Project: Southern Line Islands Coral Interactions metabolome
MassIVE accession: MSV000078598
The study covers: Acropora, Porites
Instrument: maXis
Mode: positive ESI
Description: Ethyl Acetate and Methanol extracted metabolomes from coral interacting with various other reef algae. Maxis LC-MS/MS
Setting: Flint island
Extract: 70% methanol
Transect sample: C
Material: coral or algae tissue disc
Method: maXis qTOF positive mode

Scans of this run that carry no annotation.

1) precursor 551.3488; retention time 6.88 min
mz,intensity
98.9814,93
104.1031,117
133.1025,106
189.0944,130
198.9723,97
199.0200,106
202.9881,93
208.0955,102
216.9774,125
221.1873,104
230.9853,99
236.1453,246
271.1301,102
273.1454,145
276.1174,95
279.1271,149
279.1570,162
293.1773,162
297.1804,106
301.1414,257
306.1850,97
311.1718,102
331.1158,99
351.1903,93
381.6805,132
424.7263,108
445.2602,177
477.7584,106
491.2742,160
508.7968,106
509.2773,104
524.3176,102
532.3882,136
548.3930,164
549.3972,279
551.3529,999

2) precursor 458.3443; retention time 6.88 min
mz,intensity
91.0611,320
104.1077,269
105.0807,269
107.0548,269
109.1013,282
112.9983,307
145.0835,263
147.0706,269
153.1277,359
161.0604,275
163.0784,288
174.0853,288
184.0674,263
185.1140,263
194.1253,295
200.1307,282
201.1231,263
208.1300,282
217.1005,263
230.1331,563
268.0866,378
269.1828,288
273.1356,282
277.7703,365
287.2001,506
291.1132,295
337.1664,263
338.1466,256
342.2636,999
343.2621,480
344.1833,327
379.2229,301
390.2401,269
395.2853,269
400.2526,275
442.8289,359

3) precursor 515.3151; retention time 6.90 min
mz,intensity
65.8945,57
76.9828,64
104.1060,81
109.0679,82
118.1178,57
123.0772,57
130.0021,64
133.0633,76
166.9225,70
207.1374,70
257.1171,65
265.1373,73
267.1144,110
267.1453,61
267.1779,62
271.1294,461
273.1451,62
279.1750,79
281.1006,67
283.9711,61
286.0108,67
286.1252,59
298.0993,75
311.8951,61
315.0810,73
317.1512,75
331.1806,59
334.9948,76
352.8780,67
362.8635,64
365.2637,61
401.2045,67
419.2183,76
441.8948,62
445.2316,84
515.3151,999

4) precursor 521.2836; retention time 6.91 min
mz,intensity
106.0669,169
110.0218,73
123.0399,53
124.0754,55
140.0711,57
143.0860,55
153.1226,53
184.0750,143
199.1125,79
203.1094,55
203.1463,55
206.9970,71
221.0776,60
221.7736,61
231.0274,56
236.1471,123
239.0927,52
239.1388,79
244.1232,57
249.1779,119
251.1833,65
259.1541,60
271.1278,999
272.1316,446
273.1435,660
274.1500,92
293.1677,128
301.1761,61
330.2069,55
333.1504,63
351.3615,53
364.1424,61
435.2214,66
445.2705,71
462.9646,56
468.2129,55

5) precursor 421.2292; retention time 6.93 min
mz,intensity
101.0638,205
122.0707,165
123.0380,165
140.9823,173
141.0886,150
146.9819,543
149.0301,165
157.1091,165
167.0670,157
171.0553,169
174.1275,150
197.0149,205
203.0465,157
204.0442,165
212.2423,157
218.1785,181
219.1086,145
221.0525,767
233.0747,153
235.1273,145
240.0668,165
250.1189,150
253.0866,145
255.0855,161
261.1752,165
275.1595,177
294.1303,224
296.9945,181
309.1931,212
326.1800,189
333.1585,153
382.8095,161
418.7142,150
419.2762,999
419.3294,169
421.2314,153

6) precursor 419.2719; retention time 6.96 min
mz,intensity
91.0557,137
113.0939,160
128.0470,157
146.9797,166
155.0108,150
155.0703,170
165.1254,193
183.0836,124
196.1055,173
202.1073,193
206.0597,196
207.1125,131
209.9610,140
217.1276,127
229.1384,147
246.1187,150
257.1437,118
261.9633,121
264.0874,124
270.1512,196
293.1386,121
301.1014,127
304.1906,131
307.1208,121
309.0906,121
309.1431,147
309.2026,124
331.1639,144
333.1264,140
333.1700,121
347.1411,134
348.9532,124
349.1652,144
374.3097,131
417.2807,183
419.2758,999

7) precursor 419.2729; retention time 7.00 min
mz,intensity
110.0328,122
114.9705,119
117.0694,139
133.0981,154
137.0914,128
150.0963,128
155.0731,139
164.9231,110
167.0850,113
182.1124,136
183.1211,139
185.0926,142
211.1419,116
221.1345,241
221.9195,151
227.1089,151
232.1155,131
235.1518,128
250.1599,110
259.1293,134
265.0194,134
271.1888,125
289.9907,119
293.1447,122
299.0907,110
313.1734,165
315.1596,122
321.2274,116
330.2260,122
331.1542,131
352.8715,131
354.1140,136
357.2484,116
378.2048,122
417.1892,113
419.2767,999

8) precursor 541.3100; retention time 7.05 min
mz,intensity
95.0080,44
107.1021,40
195.1030,43
205.0829,38
218.1545,48
239.8165,42
241.0851,49
243.1229,46
247.1711,45
251.1929,43
255.0118,53
261.1105,41
265.1509,90
270.3173,59
271.1283,295
271.1815,44
271.3258,38
272.1288,65
273.1413,77
289.1109,73
291.0988,46
291.2265,229
293.1705,999
294.1750,197
295.1837,61
296.2157,39
297.0659,39
297.1756,55
318.9048,41
352.0895,43
374.7049,51
380.2155,42
428.3228,45
493.2611,49
511.3002,43
519.2613,40

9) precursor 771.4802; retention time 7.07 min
mz,intensity
133.0886,172
177.1210,175
226.9433,123
235.1848,114
294.1843,123
301.1417,136
333.1487,136
347.1398,136
354.3416,172
365.1992,130
374.2428,152
375.2523,195
376.2709,140
379.1761,146
388.3351,107
392.3069,130
394.3438,133
408.1786,169
409.0235,149
415.8874,120
419.1686,110
426.0438,114
447.6711,117
484.2800,156
512.2459,146
531.0935,110
546.2269,143
565.4521,110
680.2379,110
693.5244,130
699.0023,133
709.3229,110
767.5485,143
768.5028,117
769.4466,136
771.4833,999

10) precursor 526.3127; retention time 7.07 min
mz,intensity
110.9698,212
128.9129,212
152.1391,222
178.0547,262
184.0719,696
186.0152,237
191.9515,207
199.0845,278
226.1075,348
229.2159,257
258.2738,424
263.1266,207
271.1330,252
273.1416,999
274.1530,519
277.0673,212
278.1750,257
279.1537,585
279.1840,262
284.1424,217
291.2183,222
293.1667,701
294.1736,252
307.2061,217
325.2884,247
341.3055,913
342.3082,379
369.1620,262
373.1231,217
381.2758,212
408.2269,247
419.1696,227
428.8256,227
460.2663,257
496.3295,207
524.3917,389

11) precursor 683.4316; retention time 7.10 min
mz,intensity
97.0661,87
133.0865,83
193.0814,99
221.1343,87
229.1590,87
271.1591,107
279.1557,101
290.2109,96
300.1448,85
321.1737,83
332.6681,123
333.1414,92
335.1268,211
337.1589,92
341.1800,139
343.2279,83
360.2529,85
365.1984,87
382.8678,103
388.1711,116
390.6968,99
405.2450,90
409.1853,112
414.2701,85
416.3388,110
432.3867,87
455.3610,90
484.9951,92
495.2534,87
496.5921,112
518.3284,101
523.1157,128
564.1145,101
612.2469,114
640.7675,87
683.4371,999

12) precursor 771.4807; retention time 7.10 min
mz,intensity
109.0993,140
229.0476,199
240.0143,176
286.3077,137
297.1694,156
314.1884,129
318.2056,172
334.1509,160
341.1623,160
353.2453,176
362.2504,250
367.2149,137
370.1232,144
376.2397,281
377.1640,164
389.2383,144
399.8538,129
411.3140,133
415.2146,140
419.2070,164
424.2018,199
424.2306,140
477.2805,148
547.2891,183
566.2866,140
577.7927,140
582.4238,172
618.3049,148
656.7369,152
677.2263,137
687.0202,137
705.2870,137
751.4067,144
766.0893,137
768.5814,129
771.4844,999

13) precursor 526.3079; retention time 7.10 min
mz,intensity
107.0570,162
117.0694,155
117.0866,158
137.0584,142
155.0064,254
180.2155,155
184.0721,547
184.0973,145
209.1192,145
211.0984,148
259.2765,155
270.3133,218
271.9857,145
273.1430,716
274.1454,155
275.1693,145
275.1924,139
279.1524,458
279.2001,152
281.1646,145
288.8832,148
341.3040,999
342.3078,221
354.3002,188
365.1968,165
374.1819,155
383.1483,152
388.7047,139
391.7952,139
393.2425,145
436.3110,185
446.7795,148
471.2794,145
479.2654,185
502.3036,142
504.3070,191

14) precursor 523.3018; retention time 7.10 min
mz,intensity
105.0645,137
115.0751,134
118.0102,146
125.0019,165
138.0482,165
155.0080,134
161.0909,134
169.0978,165
173.0222,205
179.1270,156
184.0746,706
185.0731,149
216.1194,146
237.1459,146
256.9549,146
270.3202,149
271.1226,579
273.1447,361
274.1448,249
275.1627,156
279.1590,258
293.1698,177
309.2055,165
327.1332,149
335.2142,137
341.3034,999
342.3110,560
354.3012,327
363.2626,233
396.2361,165
402.7206,137
433.2480,140
435.3146,442
445.9973,140
455.2200,137
521.3419,218

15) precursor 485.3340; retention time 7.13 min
mz,intensity
104.1099,999
105.1094,389
121.0612,325
124.9975,373
158.0987,357
165.0935,698
166.1267,341
173.0183,412
175.1242,349
178.1161,349
211.0927,317
253.2197,333
258.2712,349
269.2877,349
271.3240,389
273.1440,484
301.1358,602
301.1630,349
312.1702,389
313.1966,468
340.6516,389
341.3042,389
345.1926,325
359.2072,436
365.1430,357
376.2524,389
379.2699,380
397.2690,547
399.0066,349
401.1684,444
427.2122,380
439.0678,412
440.0443,341
447.0911,365
482.3586,650
483.3670,523

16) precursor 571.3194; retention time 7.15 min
mz,intensity
121.0624,71
169.0515,79
184.0760,68
207.0494,89
231.1736,89
245.0706,66
245.1641,76
253.2486,70
268.2895,66
270.3185,170
271.3137,84
279.1529,92
290.1436,65
290.2080,71
291.2348,105
293.1701,670
294.1706,104
297.1425,122
301.1391,999
302.1404,183
309.2271,68
319.1599,105
321.1707,73
321.2492,66
324.2063,76
342.1710,70
350.2110,66
394.1950,78
413.3234,71
445.3889,73
455.2344,96
456.8496,70
477.3292,66
485.3467,68
496.2737,68
525.2859,65

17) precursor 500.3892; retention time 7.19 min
mz,intensity
104.1096,136
121.0982,184
133.0840,136
137.1257,136
139.0741,175
147.1163,139
163.0798,139
165.0940,145
170.9245,129
175.1424,126
185.0755,133
200.1277,242
215.0931,139
221.9693,165
236.1475,854
237.1489,226
238.1570,246
251.0825,129
254.9991,129
258.2801,139
259.1670,136
260.0490,149
270.1795,223
273.1353,152
279.9472,129
301.1416,223
313.1444,142
359.2027,265
401.2313,129
414.0870,149
435.2755,149
445.2689,155
454.2946,133
477.0882,181
482.3771,511
500.3913,999

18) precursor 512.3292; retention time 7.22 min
mz,intensity
98.9827,634
99.1203,173
106.0490,634
107.0589,221
115.0770,177
117.0671,173
127.1450,193
128.0556,177
143.0789,209
155.0099,999
165.0890,177
173.0202,510
175.1294,173
186.0193,345
195.1333,193
196.9725,189
223.1305,177
227.0844,177
237.1395,177
243.0455,177
267.0773,193
270.3118,177
283.1905,197
295.1685,169
320.1753,165
327.1197,357
327.3220,261
333.1426,566
339.2881,277
378.2080,165
424.2054,180
454.3162,165
499.2964,169
509.5378,189
509.8029,173
510.3322,401

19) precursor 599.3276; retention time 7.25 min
mz,intensity
122.1058,132
127.0690,147
155.0086,197
173.0208,239
232.0091,135
235.0477,132
267.2694,138
273.1453,132
274.1334,141
282.9026,138
297.1800,206
311.0490,150
311.1608,933
312.1600,341
313.2082,159
315.1931,365
319.1186,155
320.1648,155
321.2377,144
323.1635,138
327.1261,335
329.0438,141
333.1460,338
335.1083,147
341.3024,999
342.3019,209
349.1733,515
350.1815,132
371.1308,135
425.2271,168
426.3442,144
445.2491,147
473.1711,138
481.2760,138
531.3878,185
596.3791,443

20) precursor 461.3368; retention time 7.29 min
mz,intensity
93.0687,622
105.0682,584
117.0700,415
118.0755,377
121.0221,361
130.0732,423
131.0863,407
135.1246,384
139.0775,392
147.1166,407
155.0853,822
157.1004,999
169.1024,384
173.1078,392
179.0815,515
180.0985,392
181.1056,561
181.1257,669
183.1141,530
185.1162,369
199.1220,476
206.1082,392
209.1335,369
218.1086,546
219.1131,392
221.1349,400
226.1236,369
235.1462,392
253.1918,484
287.1141,423
290.1375,369
298.1593,438
342.8677,377
403.2213,377
413.1581,476
431.3291,369

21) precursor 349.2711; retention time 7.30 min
mz,intensity
95.0842,231
99.0214,205
107.0429,210
109.0664,242
121.0615,210
121.1053,273
123.0794,794
123.1194,252
124.1204,210
128.0629,226
135.1153,242
136.1236,226
137.0961,195
139.1218,226
142.0155,305
147.1171,205
148.9552,237
149.0986,200
174.0886,200
179.1414,999
180.1437,258
189.1581,252
193.1565,268
215.0154,210
231.0680,237
233.0510,263
240.8855,231
265.9768,221
267.2411,210
275.1895,247
276.2244,242
289.2598,242
293.2082,636
295.2280,237
307.1774,268
347.2565,221

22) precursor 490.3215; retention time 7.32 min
mz,intensity
120.9672,223
134.0391,209
141.0864,213
157.0245,296
176.9946,213
196.9536,204
198.0866,213
207.0608,296
221.0814,252
222.0769,218
233.2056,194
236.1506,267
238.1527,223
239.1243,204
268.1232,199
279.2658,204
286.3081,262
291.1174,209
302.1313,199
313.0785,204
383.1608,218
390.3040,223
419.1832,461
427.3444,209
437.1935,209
445.2680,427
446.2645,233
447.2797,703
448.2881,252
454.2877,267
472.2243,199
473.3063,199
476.2294,218
487.3605,999
488.3537,456
490.3202,252

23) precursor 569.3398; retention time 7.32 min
mz,intensity
105.8803,34
131.0259,36
162.1260,38
166.1269,36
180.0982,36
181.0516,44
184.0741,41
185.0738,44
208.0645,35
211.0958,34
215.0910,40
217.0773,36
247.1251,41
267.1984,34
293.1726,999
293.2979,40
294.1749,125
295.1866,90
296.1927,34
297.1457,115
297.2342,162
298.1863,36
299.1612,418
300.1601,75
301.1648,42
302.2221,52
303.2048,37
311.1813,34
319.2281,38
344.2469,43
355.1075,36
365.0711,34
420.9619,46
513.2617,35
530.0225,40
567.3234,42

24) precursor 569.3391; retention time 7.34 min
mz,intensity
101.8537,25
133.0866,28
137.0980,28
151.1467,31
179.8443,30
189.9770,28
221.1254,28
248.1647,31
255.8139,24
259.1644,30
274.1467,25
281.2014,27
292.3307,26
293.1721,999
294.0996,33
294.1722,177
294.2156,31
295.1866,26
296.1546,53
296.1829,47
297.1454,39
297.2361,103
298.1928,42
298.2415,27
299.1613,284
300.1642,69
301.1386,48
302.2072,49
309.1460,39
322.1661,27
334.2032,55
342.1852,25
372.2285,25
388.2496,27
526.2617,27
550.3387,26

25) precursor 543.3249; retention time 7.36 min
mz,intensity
105.0666,46
119.0874,39
133.0637,39
135.0016,43
136.1349,37
181.0441,71
196.1414,44
211.1333,45
219.1145,37
237.0388,42
271.1299,63
273.1441,157
274.1488,124
291.1586,51
292.1675,53
293.1715,999
294.1720,239
295.1758,57
302.2522,46
313.2051,51
336.9696,39
343.2134,40
348.2244,37
388.2420,39
389.2411,41
389.2532,49
390.2880,37
444.9936,39
454.2788,38
463.2408,51
474.2937,40
484.2680,45
486.2782,40
487.2660,58
497.3112,37
506.3224,38

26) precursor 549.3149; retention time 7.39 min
mz,intensity
144.1074,36
160.0495,31
184.0752,34
185.0739,32
190.0843,34
191.0650,31
191.1313,33
207.1411,38
225.1755,41
273.0871,30
273.1462,507
274.1044,32
274.1541,72
275.1486,45
277.1379,53
283.2383,31
286.2679,34
297.2368,118
298.2341,33
298.3480,44
299.1602,999
300.1641,100
300.3247,32
301.1357,87
301.1730,31
302.2076,261
319.0767,39
334.0606,41
388.2935,32
440.2287,39
445.2366,50
447.2690,33
463.2476,70
481.2607,36
486.2797,42
546.3220,52

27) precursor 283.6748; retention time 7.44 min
mz,intensity
101.9000,763
104.1039,726
105.0688,763
109.0964,654
111.1141,636
123.1152,745
133.1006,726
135.0851,872
136.1119,818
136.9312,745
138.0952,690
159.1192,799
174.9403,563
179.1806,836
195.1033,672
197.0766,636
205.1806,745
215.1261,599
217.0337,726
218.1259,763
221.1140,763
221.8812,854
223.2026,599
227.0761,999
233.0264,745
236.1325,745
238.0729,563
240.0240,672
240.0857,618
240.1351,781
241.2220,618
253.9173,708
273.0607,781
274.1604,618
281.1084,654
281.1852,690

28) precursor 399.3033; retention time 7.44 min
mz,intensity
95.0821,101
113.0981,95
117.0674,67
123.1155,83
130.9325,89
149.1348,73
162.9381,81
164.1118,73
166.0064,91
175.0141,67
176.0135,73
180.9541,65
181.0451,77
187.0259,83
188.0890,73
188.9061,99
208.0043,87
223.0153,65
231.0647,75
245.1298,69
255.1526,71
284.3280,71
286.3150,73
287.1894,75
289.1443,79
293.2167,73
311.0814,77
311.2910,150
322.1631,85
325.0419,75
333.2026,67
341.2217,77
345.9590,97
366.4129,160
372.2561,67
399.3076,999

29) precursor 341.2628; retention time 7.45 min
mz,intensity
105.0443,185
105.0749,180
107.0819,171
108.0191,171
109.0704,203
111.0521,194
119.0838,441
121.0658,171
124.0538,252
131.0807,207
133.0960,194
137.0587,180
141.1291,180
144.0860,211
145.0361,198
149.0936,216
159.0841,175
161.1241,171
163.0957,189
165.1197,185
169.0826,211
171.1257,220
174.0911,175
190.1310,203
196.1250,252
199.1049,180
199.8612,198
207.1011,243
219.1767,216
233.0872,301
240.0303,171
284.9796,189
312.0758,185
324.3677,203
327.2091,185
341.2660,999

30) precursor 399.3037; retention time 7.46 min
mz,intensity
94.0756,113
107.0881,107
109.0995,123
114.0931,117
124.1180,123
125.0979,110
133.0593,145
135.1152,113
145.1008,129
158.0364,142
161.1241,120
165.0742,189
173.1076,113
175.0141,126
185.0008,132
208.1077,113
209.0851,161
213.0729,139
227.1842,158
242.0575,142
263.9484,126
281.0785,113
286.2949,145
288.1502,113
303.2154,120
311.2933,192
322.3455,107
323.2216,129
327.1699,126
328.1031,148
331.2183,158
356.8728,107
363.8061,132
367.2042,132
395.4331,120
399.3081,999

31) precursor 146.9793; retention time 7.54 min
mz,intensity
104.9626,505
106.0666,461
119.0618,450
131.9639,406
133.0744,999
133.9583,351
134.0804,373

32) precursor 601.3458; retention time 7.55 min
mz,intensity
133.1045,20
221.7516,22
225.1653,21
282.2494,23
298.9036,24
299.1596,430
300.1652,73
300.3196,30
301.1385,36
302.2059,119
325.1753,999
326.1770,245
327.1814,51
334.9252,22
367.2097,20
399.2079,20
433.2051,24
582.7869,20

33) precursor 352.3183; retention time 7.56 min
mz,intensity
62.9234,436
95.0816,505
95.0972,574
96.0894,436
108.0909,413
109.0989,517
113.0784,425
115.0533,551
119.0833,792
121.0992,999
122.1032,425
123.1126,402
133.0999,505
134.0960,448
135.0797,402
137.0883,482
137.1115,459
146.0967,643
149.0222,425
154.1166,597
164.1183,586
166.1183,494
182.1170,436
185.0404,562
189.0200,666
200.1547,413
210.1833,528
212.0531,413
220.0840,620
230.0268,459
241.0785,505
257.0178,402
266.1861,436
268.1121,539
273.9876,459
298.1814,471

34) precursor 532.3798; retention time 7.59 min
mz,intensity
104.1049,602
107.0670,358
108.0841,770
115.0812,320
137.1046,381
166.1236,389
175.1344,305
193.1556,320
213.1125,305
230.2444,305
233.1165,313
233.1652,328
257.1045,374
265.1028,305
265.1288,335
266.2416,351
290.2101,389
291.2044,320
295.2058,320
299.1552,320
303.1724,320
305.1371,335
309.2327,328
325.1681,335
331.1478,343
332.0866,335
381.2289,335
410.1713,313
447.2782,335
450.7841,351
471.1849,343
473.2984,732
473.3737,366
474.2889,328
530.3578,404
532.3796,999

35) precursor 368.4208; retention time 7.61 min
mz,intensity
98.9675,98
111.0454,98
121.0982,182
134.0963,105
135.1193,110
137.0568,89
138.1345,141
142.0997,89
144.1810,113
148.1168,208
150.1253,98
156.1763,98
164.1095,91
166.0725,96
175.0003,101
177.1078,117
180.1217,105
194.1127,316
201.0553,103
204.9832,103
209.1160,105
223.0353,91
231.0881,117
252.1024,105
254.2841,122
256.2964,230
257.3024,93
274.8883,96
281.1128,158
282.1463,132
299.1452,105
324.3235,91
325.2073,122
325.2993,110
362.1855,91
368.4224,999

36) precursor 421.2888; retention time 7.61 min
mz,intensity
110.1035,232
120.9953,270
131.0779,200
138.9615,211
139.0859,324
139.1118,238
141.0742,286
147.1237,270
148.1185,211
152.1072,227
191.1040,421
197.0453,259
205.0288,313
206.0047,200
211.1126,238
215.8851,205
228.9328,200
237.1180,200
239.0128,200
249.1216,243
250.1437,999
251.1489,216
279.2384,227
292.1737,205
292.8886,211
309.1945,205
310.1597,238
321.1483,211
331.2424,227
333.2015,443
367.1457,221
401.3073,356
403.2769,448
404.3634,238
419.2707,367
419.7242,211

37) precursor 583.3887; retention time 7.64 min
mz,intensity
119.0850,313
130.0795,319
154.1269,300
157.0995,325
191.1445,276
217.1123,245
240.1622,264
245.2369,294
257.2004,300
261.2125,282
270.9263,251
278.1813,264
280.1673,300
281.0976,270
286.3082,276
302.2014,264
302.2413,257
307.1774,405
308.1836,270
309.0827,288
312.2613,294
318.1627,570
325.2097,319
334.8970,306
351.3210,288
366.1512,300
374.3125,270
385.1666,325
388.0257,251
394.2374,313
394.4272,306
435.2427,276
448.2361,257
459.1231,282
565.7841,319
583.3856,999

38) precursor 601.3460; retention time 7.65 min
mz,intensity
299.1609,432
300.1632,87
325.1772,999
326.1802,209
327.1841,43

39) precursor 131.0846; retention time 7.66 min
mz,intensity
57.2233,317
115.0559,999
128.0626,720
128.3804,86

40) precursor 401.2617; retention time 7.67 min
mz,intensity
96.0919,443
105.0739,376
112.9962,300
114.0928,323
115.0750,308
123.1130,300
127.0800,315
132.0529,285
135.1171,263
138.9969,278
140.1420,360
152.1147,293
155.0079,278
155.9659,346
161.0099,270
162.1358,270
167.0025,285
167.0848,300
169.0821,398
191.1693,300
209.9892,346
231.1609,293
257.1270,293
273.1620,285
280.1641,338
327.2374,278
329.2027,285
331.1775,285
332.2034,300
339.1907,458
359.2560,360
379.2696,263
389.2304,383
392.1457,353
399.3031,999
399.3510,323
